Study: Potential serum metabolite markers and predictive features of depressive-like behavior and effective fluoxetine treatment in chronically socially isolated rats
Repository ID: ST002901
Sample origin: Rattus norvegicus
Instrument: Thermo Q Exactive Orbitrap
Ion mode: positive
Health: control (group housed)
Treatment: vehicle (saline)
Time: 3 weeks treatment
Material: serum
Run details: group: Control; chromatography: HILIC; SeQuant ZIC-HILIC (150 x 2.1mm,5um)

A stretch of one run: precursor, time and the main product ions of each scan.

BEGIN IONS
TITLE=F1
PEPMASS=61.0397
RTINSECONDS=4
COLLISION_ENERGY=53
61.040 100
61.140 2
END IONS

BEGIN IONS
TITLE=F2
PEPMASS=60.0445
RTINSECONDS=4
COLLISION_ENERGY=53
51.331 1
55.586 1
60.045 100
END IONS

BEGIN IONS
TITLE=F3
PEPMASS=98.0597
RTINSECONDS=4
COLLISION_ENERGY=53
70.065 16
98.060 100
END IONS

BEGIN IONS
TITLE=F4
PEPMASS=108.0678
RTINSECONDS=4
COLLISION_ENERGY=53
55.621 77
70.773 93
85.856 100
92.983 81
99.790 84
101.732 80
END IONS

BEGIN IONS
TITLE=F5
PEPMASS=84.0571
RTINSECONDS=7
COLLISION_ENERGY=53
56.050 100
67.882 30
END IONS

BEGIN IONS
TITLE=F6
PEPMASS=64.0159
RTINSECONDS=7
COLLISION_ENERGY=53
54.067 70
64.018 100
END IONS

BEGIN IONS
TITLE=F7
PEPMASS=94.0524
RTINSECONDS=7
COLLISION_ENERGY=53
52.900 80
59.488 85
68.328 100
78.429 99
79.624 88
END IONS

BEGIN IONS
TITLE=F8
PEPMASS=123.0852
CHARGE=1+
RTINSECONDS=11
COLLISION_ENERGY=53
53.911 7
68.058 9
95.061 9
95.069 11
96.075 8
123.086 100
END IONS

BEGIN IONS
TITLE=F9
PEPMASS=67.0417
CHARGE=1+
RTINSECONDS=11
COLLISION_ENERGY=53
52.843 92
61.001 100
END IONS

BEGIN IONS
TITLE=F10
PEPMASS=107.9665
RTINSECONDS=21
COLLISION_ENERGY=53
52.894 98
55.556 89
81.256 100
96.516 100
97.371 99
END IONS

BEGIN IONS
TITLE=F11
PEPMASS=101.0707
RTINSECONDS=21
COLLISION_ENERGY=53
58.029 13
60.045 100
69.096 10
END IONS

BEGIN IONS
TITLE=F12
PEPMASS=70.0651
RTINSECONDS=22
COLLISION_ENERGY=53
56.383 8
70.065 100
END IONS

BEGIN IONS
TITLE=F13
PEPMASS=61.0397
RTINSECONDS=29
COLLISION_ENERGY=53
52.313 2
61.040 100
END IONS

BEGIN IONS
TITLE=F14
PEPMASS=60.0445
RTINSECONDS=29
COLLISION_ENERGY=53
50.645 1
54.256 1
57.270 2
60.045 100
END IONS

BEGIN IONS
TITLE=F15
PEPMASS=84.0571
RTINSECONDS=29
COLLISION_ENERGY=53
53.004 23
56.050 100
64.908 25
65.939 24
END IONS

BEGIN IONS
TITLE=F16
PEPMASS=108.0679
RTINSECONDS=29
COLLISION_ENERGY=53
62.359 97
72.157 93
92.561 100
END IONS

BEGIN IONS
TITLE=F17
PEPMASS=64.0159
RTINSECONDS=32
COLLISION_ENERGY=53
52.316 90
53.917 100
END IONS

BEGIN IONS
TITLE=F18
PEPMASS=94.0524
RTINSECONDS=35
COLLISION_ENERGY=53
51.898 97
60.552 95
74.479 81
78.580 85
79.604 81
83.818 91
90.556 100
END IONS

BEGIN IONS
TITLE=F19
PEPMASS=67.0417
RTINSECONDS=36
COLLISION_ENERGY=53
66.034 94
66.660 34
67.029 100
END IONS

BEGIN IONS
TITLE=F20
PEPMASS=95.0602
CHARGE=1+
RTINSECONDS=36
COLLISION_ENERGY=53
63.275 100
END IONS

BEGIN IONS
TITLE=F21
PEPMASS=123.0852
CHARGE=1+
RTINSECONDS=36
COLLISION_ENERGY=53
72.095 8
80.050 13
95.061 14
95.068 16
96.075 9
123.086 100
END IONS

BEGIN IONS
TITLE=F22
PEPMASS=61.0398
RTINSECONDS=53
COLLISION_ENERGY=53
50.917 3
61.040 100
END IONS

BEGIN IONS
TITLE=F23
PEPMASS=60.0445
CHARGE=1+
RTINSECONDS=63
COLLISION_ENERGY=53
60.045 100
60.081 6
END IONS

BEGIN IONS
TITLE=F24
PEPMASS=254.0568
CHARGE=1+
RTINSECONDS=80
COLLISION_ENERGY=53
67.951 38
79.902 38
80.058 41
91.949 55
95.049 62
98.045 41
115.055 42
125.016 75
141.070 100
142.078 67
165.057 71
174.962 43
205.043 56
END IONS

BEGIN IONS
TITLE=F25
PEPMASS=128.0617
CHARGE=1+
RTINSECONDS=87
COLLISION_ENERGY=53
91.948 14
91.953 24
128.062 100
END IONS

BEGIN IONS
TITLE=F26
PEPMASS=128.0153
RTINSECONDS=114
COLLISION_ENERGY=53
50.025 10
78.047 26
90.042 36
91.050 11
91.948 11
91.952 15
100.997 13
102.047 67
128.016 100
END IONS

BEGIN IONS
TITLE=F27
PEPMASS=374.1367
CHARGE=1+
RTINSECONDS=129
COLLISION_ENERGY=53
116.062 13
125.016 100
143.104 9
224.085 19
END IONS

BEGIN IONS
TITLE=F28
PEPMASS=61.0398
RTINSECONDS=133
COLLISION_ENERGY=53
53.266 3
57.661 2
61.040 100
END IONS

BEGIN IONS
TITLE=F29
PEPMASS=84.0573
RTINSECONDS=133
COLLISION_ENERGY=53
52.105 25
56.050 100
62.464 27
69.303 25
END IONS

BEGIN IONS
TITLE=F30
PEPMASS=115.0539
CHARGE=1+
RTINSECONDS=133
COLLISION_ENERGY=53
70.065 100
71.013 25
79.103 5
88.040 17
115.055 27
END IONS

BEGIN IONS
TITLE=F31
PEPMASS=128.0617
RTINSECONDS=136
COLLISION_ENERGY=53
78.046 8
90.042 11
102.047 21
128.062 100
END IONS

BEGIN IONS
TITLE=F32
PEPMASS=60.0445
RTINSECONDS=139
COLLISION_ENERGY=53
54.986 1
60.045 100
END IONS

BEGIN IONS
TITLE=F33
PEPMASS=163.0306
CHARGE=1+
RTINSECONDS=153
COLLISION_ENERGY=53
56.128 7
62.280 7
63.162 8
80.250 9
99.476 8
127.054 11
128.063 100
163.031 47
END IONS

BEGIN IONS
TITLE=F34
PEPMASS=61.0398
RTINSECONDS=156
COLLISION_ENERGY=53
54.796 3
61.040 100
END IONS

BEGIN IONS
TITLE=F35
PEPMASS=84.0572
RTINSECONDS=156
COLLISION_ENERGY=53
51.753 24
56.050 100
65.709 28
67.435 30
END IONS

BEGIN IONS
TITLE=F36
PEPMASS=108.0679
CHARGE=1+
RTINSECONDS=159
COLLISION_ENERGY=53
51.272 88
56.925 84
59.541 91
60.078 95
70.320 100
90.426 94
95.397 99
END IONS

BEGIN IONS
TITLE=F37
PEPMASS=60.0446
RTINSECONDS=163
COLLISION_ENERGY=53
52.795 1
54.350 1
55.848 1
60.045 100
END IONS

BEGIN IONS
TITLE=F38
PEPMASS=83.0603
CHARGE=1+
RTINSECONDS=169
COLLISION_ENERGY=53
56.050 100
END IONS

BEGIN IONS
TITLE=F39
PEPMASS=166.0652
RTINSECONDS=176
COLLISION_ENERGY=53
59.063 10
61.002 8
63.023 4
65.039 2
72.984 2
89.039 28
90.047 11
99.000 16
125.016 100
END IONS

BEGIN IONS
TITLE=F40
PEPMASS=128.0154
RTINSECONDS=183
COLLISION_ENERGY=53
78.047 36
90.042 47
91.050 22
91.948 12
91.953 22
102.047 72
111.884 12
128.016 100
END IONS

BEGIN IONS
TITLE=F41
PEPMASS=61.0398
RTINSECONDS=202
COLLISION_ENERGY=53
61.040 100
END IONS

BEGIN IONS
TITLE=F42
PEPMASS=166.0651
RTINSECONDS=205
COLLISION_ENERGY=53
59.063 5
61.002 4
63.023 4
72.984 2
89.039 29
90.047 11
99.000 16
125.016 100
END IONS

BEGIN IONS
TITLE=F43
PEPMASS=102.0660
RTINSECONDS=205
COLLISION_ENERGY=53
61.040 100
END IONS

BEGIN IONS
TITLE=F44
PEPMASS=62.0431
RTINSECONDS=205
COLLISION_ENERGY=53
62.037 57
62.043 100
END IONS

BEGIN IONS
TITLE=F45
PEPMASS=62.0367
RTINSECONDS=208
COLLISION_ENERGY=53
62.037 60
62.043 100
END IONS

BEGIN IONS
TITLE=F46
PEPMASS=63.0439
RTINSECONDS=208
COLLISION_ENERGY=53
50.072 1
52.940 1
63.044 100
END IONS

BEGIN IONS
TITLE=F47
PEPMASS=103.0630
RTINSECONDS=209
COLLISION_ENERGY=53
61.040 100
62.037 28
62.043 48
END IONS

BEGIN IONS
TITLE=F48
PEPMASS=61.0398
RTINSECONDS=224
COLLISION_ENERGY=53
61.040 100
END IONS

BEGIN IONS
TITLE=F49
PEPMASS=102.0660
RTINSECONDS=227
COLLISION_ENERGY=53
61.040 100
END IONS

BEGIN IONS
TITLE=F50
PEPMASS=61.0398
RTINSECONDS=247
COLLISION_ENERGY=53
61.040 100
END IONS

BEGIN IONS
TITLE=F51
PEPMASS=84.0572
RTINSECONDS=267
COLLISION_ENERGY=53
56.050 100
END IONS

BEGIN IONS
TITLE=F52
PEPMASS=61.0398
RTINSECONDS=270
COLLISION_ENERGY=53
61.040 100
END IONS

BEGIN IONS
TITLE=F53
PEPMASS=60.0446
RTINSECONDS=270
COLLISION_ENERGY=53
50.747 1
60.045 100
END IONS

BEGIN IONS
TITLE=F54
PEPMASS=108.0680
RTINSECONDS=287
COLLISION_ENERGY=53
54.183 85
54.888 79
55.591 78
64.813 89
70.405 100
END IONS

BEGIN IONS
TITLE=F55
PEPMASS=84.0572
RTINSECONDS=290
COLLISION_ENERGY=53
50.571 27
51.297 27
53.139 25
54.419 28
56.050 100
58.243 24
66.186 27
66.306 27
END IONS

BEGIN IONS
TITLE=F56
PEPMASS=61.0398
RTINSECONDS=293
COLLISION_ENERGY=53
61.040 100
END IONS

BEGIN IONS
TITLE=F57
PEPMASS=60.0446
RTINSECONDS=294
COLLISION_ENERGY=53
60.045 100
60.081 24
END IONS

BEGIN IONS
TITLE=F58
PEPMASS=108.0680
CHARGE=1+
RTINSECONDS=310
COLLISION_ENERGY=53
52.954 88
53.391 84
53.455 81
62.125 81
69.589 86
70.550 90
77.170 100
92.701 90
END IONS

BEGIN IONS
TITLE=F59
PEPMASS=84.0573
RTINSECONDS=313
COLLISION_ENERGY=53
50.174 9
52.152 10
53.749 9
56.050 100
56.592 10
65.190 9
76.850 10
77.163 10
79.452 11
END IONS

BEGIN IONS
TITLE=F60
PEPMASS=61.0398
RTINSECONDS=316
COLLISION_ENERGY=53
61.040 100
END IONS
